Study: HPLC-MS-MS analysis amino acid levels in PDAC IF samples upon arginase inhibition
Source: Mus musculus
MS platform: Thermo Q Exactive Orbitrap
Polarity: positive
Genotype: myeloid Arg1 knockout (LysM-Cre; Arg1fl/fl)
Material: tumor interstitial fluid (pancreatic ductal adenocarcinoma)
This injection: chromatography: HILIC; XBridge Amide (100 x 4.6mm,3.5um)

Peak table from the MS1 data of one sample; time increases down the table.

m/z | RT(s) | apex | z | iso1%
162.0873 | 503 | 6.7e5 | - | -
162.1347 | 503 | 6.3e5 | - | -
162.1003 | 503 | 5.2e5 | - | -
257.0028 | 503 | 5.2e5 | - | -
104.9921 | 503 | 4.7e5 | - | -
241.0291 | 503 | 2.8e5 | - | -
272.9768 | 503 | 2.7e5 | - | -
178.9708 | 503 | 1.6e5 | - | -
102.0913 | 503 | 1.5e5 | - | -
194.9452 | 503 | 1.3e5 | - | -
96.0442 | 503 | 9.0e4 | - | -
65.0192 | 503 | 6.5e4 | - | -
84.0443 | 503 | 6.4e4 | - | -
83.0632 | 503 | 3.7e4 | - | -
136.9400 | 504 | 5.5e5 | - | -
120.9661 | 504 | 4.5e5 | - | -
163.0770 | 504 | 2.5e5 | - | -
191.1245 | 504 | 1.1e5 | - | -
263.0867 | 504 | 9.7e4 | - | -
451.1595 | 504 | 9.5e4 | - | -
153.9909 | 504 | 8.8e4 | - | -
94.9295 | 504 | 7.8e4 | - | -
118.1225 | 506 | 5.7e5 | - | -
163.0798 | 506 | 4.1e5 | - | -
161.1541 | 506 | 3.5e5 | - | -
92.0163 | 506 | 3.0e5 | - | -
266.2335 | 506 | 2.2e5 | - | -
235.2727 | 506 | 2.0e5 | - | -
220.1651 | 506 | 1.8e5 | - | -
60.0800 | 506 | 1.2e5 | - | -
158.0811 | 506 | 1.1e5 | - | -
103.0389 | 506 | 1.1e5 | - | -
160.1333 | 506 | 1.0e5 | - | -
355.0110 | 506 | 8.9e4 | - | -
149.9926 | 507 | 3.9e5 | - | -
134.0184 | 507 | 3.6e5 | - | -
165.9660 | 507 | 1.6e5 | - | -
230.0785 | 507 | 1.4e5 | - | -
90.0494 | 507 | 1.3e5 | - | -
158.1175 | 507 | 1.2e5 | - | -
